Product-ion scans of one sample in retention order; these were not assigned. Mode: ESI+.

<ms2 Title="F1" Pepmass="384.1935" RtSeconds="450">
<masses>110.070 149.139 160.095 177.993 249.730 270.983 271.989 272.063 319.708 331.689 338.361 351.362 353.398 368.384 369.393 380.048 382.298 384.194</masses>
<heights>5 6 5 5 5 5 8 13 6 9 7 5 6 6 9 5 5 100</heights>
</ms2>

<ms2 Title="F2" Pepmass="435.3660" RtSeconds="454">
<masses>133.085 134.869 177.110 238.137 239.153 247.164 248.163 265.260 296.897 343.255 347.304 375.210 407.341 415.345 420.360 433.135 433.203 435.371</masses>
<heights>40 40 40 30 38 33 31 33 29 32 36 30 40 42 32 45 36 100</heights>
</ms2>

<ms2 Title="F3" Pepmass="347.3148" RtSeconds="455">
<masses>109.101 111.119 113.133 127.155 131.069 133.085 151.043 151.098 152.100 162.130 256.234 260.142 285.276 296.750 307.190 327.105 328.294 345.186</masses>
<heights>38 35 38 52 49 75 55 100 45 51 42 51 52 33 49 48 44 33</heights>
</ms2>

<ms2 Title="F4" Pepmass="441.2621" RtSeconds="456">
<masses>142.046 143.061 151.097 207.874 291.732 306.935 311.297 312.177 327.757 341.241 381.293 401.195 401.238 420.189 424.208 425.335 439.303 441.263</masses>
<heights>36 32 34 32 28 37 32 38 26 38 29 43 28 28 35 37 26 100</heights>
</ms2>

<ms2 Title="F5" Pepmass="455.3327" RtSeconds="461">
<masses>151.090 233.228 292.685 296.918 324.328 348.162 368.300 413.190 413.315 423.775 431.243 437.325 452.467 453.288 453.338 453.509 453.801 455.335</masses>
<heights>8 7 10 10 7 7 7 8 10 11 9 7 8 10 10 8 9 100</heights>
</ms2>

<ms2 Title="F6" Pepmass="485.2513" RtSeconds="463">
<masses>142.943 144.931 151.107 162.098 213.124 227.120 247.020 315.866 340.033 346.137 380.355 447.220 453.284 469.347 477.487 482.363 482.842 485.254</masses>
<heights>9 8 8 12 14 10 12 9 12 11 9 11 9 9 11 8 8 100</heights>
</ms2>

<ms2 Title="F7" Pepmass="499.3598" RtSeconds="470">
<masses>129.124 185.082 213.184 225.121 227.105 275.123 300.705 321.329 374.798 387.741 410.318 439.334 458.293 468.505 470.368 482.330 497.354 499.362</masses>
<heights>22 22 23 26 19 22 22 25 21 23 20 24 19 23 19 22 30 100</heights>
</ms2>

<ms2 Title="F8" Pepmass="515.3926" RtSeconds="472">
<masses>109.122 127.034 133.088 176.103 195.096 199.131 210.106 231.138 245.141 254.038 276.164 313.307 395.223 439.756 479.236 507.845 513.360 515.392</masses>
<heights>3 3 3 3 3 3 3 3 5 3 3 3 4 3 3 3 4 100</heights>
</ms2>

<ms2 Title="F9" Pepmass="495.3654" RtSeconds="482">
<masses>135.004 172.093 180.062 189.092 213.117 222.124 227.113 232.131 239.106 367.990 370.997 382.297 438.346 445.794 457.373 469.488 475.414 495.365</masses>
<heights>5 6 7 5 6 5 6 6 5 5 5 5 6 6 6 5 6 100</heights>
</ms2>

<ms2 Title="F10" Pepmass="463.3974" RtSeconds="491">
<masses>111.116 133.086 141.158 155.182 177.112 185.074 186.096 195.121 239.149 240.152 269.297 270.312 299.354 312.300 313.309 357.329 461.097 463.399</masses>
<heights>9 52 11 9 33 9 9 11 47 18 10 13 8 12 37 8 11 100</heights>
</ms2>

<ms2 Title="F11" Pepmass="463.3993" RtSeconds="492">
<masses>111.123 117.087 133.086 139.149 151.094 153.968 177.114 195.126 221.142 239.151 242.284 270.288 313.319 333.002 357.334 373.269 429.265 463.399</masses>
<heights>17 16 63 16 20 20 54 16 17 67 21 20 17 15 18 17 20 100</heights>
</ms2>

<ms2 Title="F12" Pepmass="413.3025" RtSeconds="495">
<masses>136.004 185.128 235.167 275.264 281.300 297.278 306.315 309.283 343.336 353.293 366.408 369.240 393.242 394.356 396.434 411.316 411.345 413.300</masses>
<heights>17 9 9 14 15 15 13 13 18 15 12 17 10 13 11 21 25 100</heights>
</ms2>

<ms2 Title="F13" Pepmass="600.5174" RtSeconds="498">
<masses>107.084 135.045 161.063 270.976 280.270 284.248 312.247 326.270 340.289 359.322 417.236 563.589 564.495 565.530 568.891 582.508 597.423 597.773</masses>
<heights>53 58 68 68 47 53 51 100 60 51 47 59 70 49 49 83 76 63</heights>
</ms2>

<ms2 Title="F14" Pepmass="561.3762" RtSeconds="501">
<masses>230.035 271.146 296.215 306.298 359.021 360.032 400.744 419.402 486.754 501.359 503.318 557.906 558.315 558.381 559.260 559.387 559.538 561.370</masses>
<heights>19 17 19 16 18 16 16 16 16 18 18 19 18 18 31 26 15 100</heights>
</ms2>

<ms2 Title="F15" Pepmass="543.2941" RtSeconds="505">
<masses>142.939 153.102 196.985 239.150 270.978 301.206 305.855 390.323 391.114 439.338 463.388 463.449 466.405 466.564 502.679 516.398 540.422 543.291</masses>
<heights>13 6 6 6 6 5 5 6 5 5 10 6 6 5 5 6 6 100</heights>
</ms2>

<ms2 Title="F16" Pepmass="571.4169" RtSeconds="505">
<masses>135.003 203.082 206.127 244.126 261.163 283.135 321.361 349.213 409.790 410.334 473.173 488.397 507.348 569.319 569.395 569.428 569.591 571.416</masses>
<heights>14 17 20 17 19 16 14 17 15 16 14 14 15 28 16 15 15 100</heights>
</ms2>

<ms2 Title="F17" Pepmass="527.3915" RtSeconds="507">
<masses>133.951 135.008 226.952 245.140 270.979 289.954 303.955 341.313 388.827 507.402 522.112 524.371 524.848 525.242 525.288 525.354 525.423 527.389</masses>
<heights>13 20 14 24 17 19 15 15 13 15 11 30 20 16 31 21 11 100</heights>
</ms2>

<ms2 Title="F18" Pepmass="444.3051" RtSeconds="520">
<masses>123.117 135.133 150.977 159.114 182.116 201.166 203.902 250.236 270.986 312.293 345.293 375.090 429.364 441.319 441.352 441.761 442.353 444.308</masses>
<heights>13 11 12 11 16 13 11 13 14 14 11 14 11 23 14 11 12 100</heights>
</ms2>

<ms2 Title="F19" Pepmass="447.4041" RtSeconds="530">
<masses>97.101 113.133 125.132 127.147 141.167 155.185 195.119 197.226 198.242 255.267 256.277 257.280 313.313 315.003 315.321 402.839 439.313 447.405</masses>
<heights>23 34 19 67 20 19 21 33 21 100 43 20 47 24 21 22 19 100</heights>
</ms2>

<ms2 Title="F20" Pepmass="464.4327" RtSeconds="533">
<masses>135.008 155.182 193.197 198.225 255.265 281.961 292.923 295.188 313.309 329.394 330.979 371.350 385.299 390.060 403.383 427.296 447.404 448.416</masses>
<heights>13 15 13 14 47 12 13 13 38 11 12 12 12 11 21 13 100 13</heights>
</ms2>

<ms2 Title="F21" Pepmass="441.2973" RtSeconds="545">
<masses>166.944 207.994 227.176 229.037 247.201 309.132 331.181 355.053 396.219 425.372 430.089 438.237 438.512 439.242 439.338 439.365 439.467 441.296</masses>
<heights>5 5 5 10 7 5 6 7 7 5 2 9 5 5 7 9 2 100</heights>
</ms2>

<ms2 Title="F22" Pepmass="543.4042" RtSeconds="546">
<masses>135.000 202.990 269.961 270.972 271.982 315.013 338.953 351.917 359.031 365.889 406.962 412.768 449.228 509.779 514.251 522.306 541.365 541.815</masses>
<heights>55 55 61 100 72 70 65 62 77 66 63 56 56 65 55 56 73 70</heights>
</ms2>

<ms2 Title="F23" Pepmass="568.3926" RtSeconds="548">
<masses>76.934 184.890 193.044 197.010 241.134 317.806 421.363 430.914 431.923 433.260 441.318 498.901 565.024 566.227 566.375 566.573 566.863 568.385</masses>
<heights>41 45 50 41 46 37 100 40 38 38 39 40 41 38 46 49 43 81</heights>
</ms2>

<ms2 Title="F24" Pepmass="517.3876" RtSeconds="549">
<masses>121.010 135.008 176.150 218.090 224.983 233.111 243.951 283.168 315.007 316.010 458.952 507.405 514.418 515.290 515.351 515.386 515.814 517.383</masses>
<heights>11 11 8 9 10 12 10 11 9 12 9 11 9 9 23 10 13 100</heights>
</ms2>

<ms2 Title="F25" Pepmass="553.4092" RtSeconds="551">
<masses>197.975 242.923 243.131 304.971 313.193 316.176 395.387 395.997 441.296 465.241 548.497 550.633 550.713 550.820 551.355 551.626 551.717 553.404</masses>
<heights>34 24 17 17 18 21 19 24 27 26 18 72 22 27 82 100 32 86</heights>
</ms2>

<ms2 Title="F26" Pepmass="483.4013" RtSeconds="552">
<masses>149.105 151.101 165.011 165.838 257.139 270.314 271.710 375.194 415.976 442.292 443.291 445.373 450.229 480.547 481.193 481.255 481.556 483.400</masses>
<heights>9 12 9 9 10 9 14 10 11 22 12 11 11 72 9 32 33 100</heights>
</ms2>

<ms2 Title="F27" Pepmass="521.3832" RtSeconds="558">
<masses>123.964 135.006 173.078 205.962 235.126 247.007 315.011 372.082 391.779 411.903 423.237 437.096 518.371 518.575 518.856 519.195 519.336 521.379</masses>
<heights>10 12 8 9 9 10 12 9 11 8 8 9 12 10 8 9 12 100</heights>
</ms2>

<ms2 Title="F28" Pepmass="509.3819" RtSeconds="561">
<masses>226.952 241.942 270.976 309.991 311.309 314.997 371.170 375.029 385.194 393.965 417.940 440.315 478.853 490.456 507.224 507.385 507.537 509.384</masses>
<heights>14 16 13 12 12 15 17 12 12 11 12 13 13 16 13 24 13 100</heights>
</ms2>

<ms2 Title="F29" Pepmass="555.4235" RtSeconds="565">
<masses>132.983 175.140 194.116 217.104 226.957 308.663 314.999 352.878 372.939 388.034 463.243 472.944 509.414 518.322 552.369 553.359 553.422 555.423</masses>
<heights>6 6 6 7 10 8 8 6 9 8 7 6 6 7 7 8 6 100</heights>
</ms2>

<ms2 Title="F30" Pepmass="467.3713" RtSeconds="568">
<masses>233.078 252.311 265.961 270.308 270.971 278.045 288.751 293.747 330.978 393.321 397.079 426.161 426.856 428.148 442.150 464.971 465.250 467.372</masses>
<heights>4 4 3 4 3 2 3 2 3 3 2 2 3 3 2 2 2 100</heights>
</ms2>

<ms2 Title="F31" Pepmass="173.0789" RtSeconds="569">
<masses>132.848 135.114 148.978 158.981 171.097 173.078</masses>
<heights>11 1 6 11 6 100</heights>
</ms2>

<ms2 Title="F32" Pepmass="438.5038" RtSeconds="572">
<masses>116.073 173.021 214.251 216.190 240.288 242.288 262.244 270.317 270.969 273.056 278.270 328.246 371.161 379.298 412.032 428.814 436.929 438.501</masses>
<heights>10 8 10 12 11 23 9 10 9 9 12 10 11 11 9 11 9 100</heights>
</ms2>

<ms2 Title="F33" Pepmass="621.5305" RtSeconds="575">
<masses>135.006 164.918 175.135 197.229 200.109 251.184 255.265 263.096 313.314 314.323 378.904 488.877 563.433 584.380 618.433 619.056 619.447 621.524</masses>
<heights>22 43 44 53 23 24 79 23 100 37 20 29 24 23 27 23 24 31</heights>
</ms2>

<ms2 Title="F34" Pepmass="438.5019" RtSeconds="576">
<masses>142.956 186.221 214.253 242.286 243.287 243.933 258.008 265.954 270.321 270.973 271.313 302.970 315.095 381.298 388.199 422.750 435.210 438.503</masses>
<heights>5 7 5 11 10 4 4 4 6 5 6 6 5 4 4 5 5 100</heights>
</ms2>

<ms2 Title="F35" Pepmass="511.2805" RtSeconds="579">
<masses>142.937 144.934 158.016 171.863 232.865 247.013 287.967 306.053 309.990 315.010 359.024 469.340 470.343 476.347 508.209 508.339 509.256 509.546</masses>
<heights>100 41 48 50 39 44 75 40 58 65 37 39 53 58 42 41 38 43</heights>
</ms2>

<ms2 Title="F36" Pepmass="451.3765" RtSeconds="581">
<masses>86.046 120.995 173.818 247.015 248.009 270.321 270.972 271.976 314.994 316.063 381.306 381.966 382.300 383.169 386.080 449.157 449.362 451.376</masses>
<heights>13 11 13 15 13 14 12 11 15 14 11 13 13 10 10 10 11 100</heights>
</ms2>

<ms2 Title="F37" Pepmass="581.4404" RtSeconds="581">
<masses>166.921 210.924 226.951 255.228 270.979 309.983 311.296 315.010 315.172 375.849 435.193 457.193 511.309 544.547 578.348 578.650 579.429 581.438</masses>
<heights>9 8 8 10 16 21 10 11 10 8 8 9 9 10 9 8 8 100</heights>
</ms2>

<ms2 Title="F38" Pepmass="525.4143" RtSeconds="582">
<masses>128.039 133.089 174.998 250.252 250.277 265.941 325.003 345.275 365.935 381.096 413.120 451.357 487.074 522.899 523.359 523.596 523.859 525.415</masses>
<heights>5 6 5 5 5 6 7 7 6 6 5 5 7 5 6 10 7 100</heights>
</ms2>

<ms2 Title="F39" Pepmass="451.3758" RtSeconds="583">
<masses>134.999 151.126 226.257 247.020 269.870 314.968 315.005 316.007 362.055 381.294 382.297 390.890 421.879 445.857 448.116 449.197 449.279 451.372</masses>
<heights>18 15 15 19 18 20 44 15 15 15 16 15 19 17 16 18 18 100</heights>
</ms2>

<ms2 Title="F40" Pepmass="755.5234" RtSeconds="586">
<masses>226.951 423.961 498.902 539.020 551.334 560.893 564.505 607.625 617.540 622.903 713.503 723.826 752.208 752.602 753.311 753.476 753.553 755.533</masses>
<heights>9 12 12 11 10 10 12 12 12 10 10 15 10 10 12 13 20 100</heights>
</ms2>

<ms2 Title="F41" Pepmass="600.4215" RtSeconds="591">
<masses>226.948 255.224 269.242 282.977 313.197 388.662 406.950 435.151 464.936 491.926 531.305 567.350 593.449 597.463 598.416 598.470 598.519 600.419</masses>
<heights>9 8 9 8 8 8 8 8 8 8 8 9 11 18 10 12 12 100</heights>
</ms2>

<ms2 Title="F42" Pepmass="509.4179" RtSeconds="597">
<masses>135.005 238.904 242.291 303.947 309.072 315.009 360.767 387.888 397.209 417.446 501.376 506.307 507.176 507.262 507.318 507.611 507.800 509.416</masses>
<heights>12 9 9 11 12 13 10 10 9 9 8 13 10 11 26 12 11 100</heights>
</ms2>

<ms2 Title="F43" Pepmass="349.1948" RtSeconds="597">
<masses>136.908 145.962 155.150 181.989 199.931 213.006 218.172 226.942 260.292 283.061 306.095 334.396 347.136 347.267</masses>
<heights>56 58 53 56 44 42 100 57 47 35 48 51 38 57</heights>
</ms2>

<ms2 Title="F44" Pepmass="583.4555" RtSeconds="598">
<masses>135.001 135.121 199.937 226.948 228.967 229.178 257.244 270.966 309.992 312.050 362.933 448.952 466.826 574.068 580.397 580.499 581.890 583.452</masses>
<heights>44 16 17 22 25 15 15 23 15 22 16 21 16 16 25 37 16 100</heights>
</ms2>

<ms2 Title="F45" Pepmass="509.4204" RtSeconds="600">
<masses>148.932 169.891 175.145 260.944 270.229 270.975 286.951 311.705 315.013 332.007 338.419 371.023 372.792 421.216 507.274 507.330 507.562 507.836</masses>
<heights>22 22 29 22 27 22 25 25 23 33 26 25 23 23 29 100 25 27</heights>
</ms2>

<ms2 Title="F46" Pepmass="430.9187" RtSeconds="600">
<masses>130.939 158.961 226.954 227.966 228.859 283.895 294.956 311.287 311.336 345.144 347.159 360.915 362.926 363.943 391.798 428.781 429.152 429.319</masses>
<heights>33 30 100 33 35 28 27 33 38 42 46 30 94 28 40 37 28 78</heights>
</ms2>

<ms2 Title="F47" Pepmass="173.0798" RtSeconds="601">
<masses>146.104 161.867 173.078</masses>
<heights>31 10 100</heights>
</ms2>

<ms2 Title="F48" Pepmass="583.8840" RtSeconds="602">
<masses>125.868 175.955 222.103 226.948 273.159 297.051 312.940 315.010 445.970 471.335 477.312 486.060 519.369 528.808 537.655 562.460 581.372 581.497</masses>
<heights>34 50 46 43 48 50 48 49 37 45 37 54 65 39 37 44 51 100</heights>
</ms2>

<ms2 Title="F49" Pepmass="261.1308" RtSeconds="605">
<masses>259.070 259.092 261.132</masses>
<heights>5 13 100</heights>
</ms2>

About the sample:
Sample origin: Homo sapiens
MS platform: maXis
This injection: material: skin swab; method: electrospray ionization (positive), C18 reverse phase, maXis Impact; extract: ethanol-water (1:1); clinical group: healthy
Dataset: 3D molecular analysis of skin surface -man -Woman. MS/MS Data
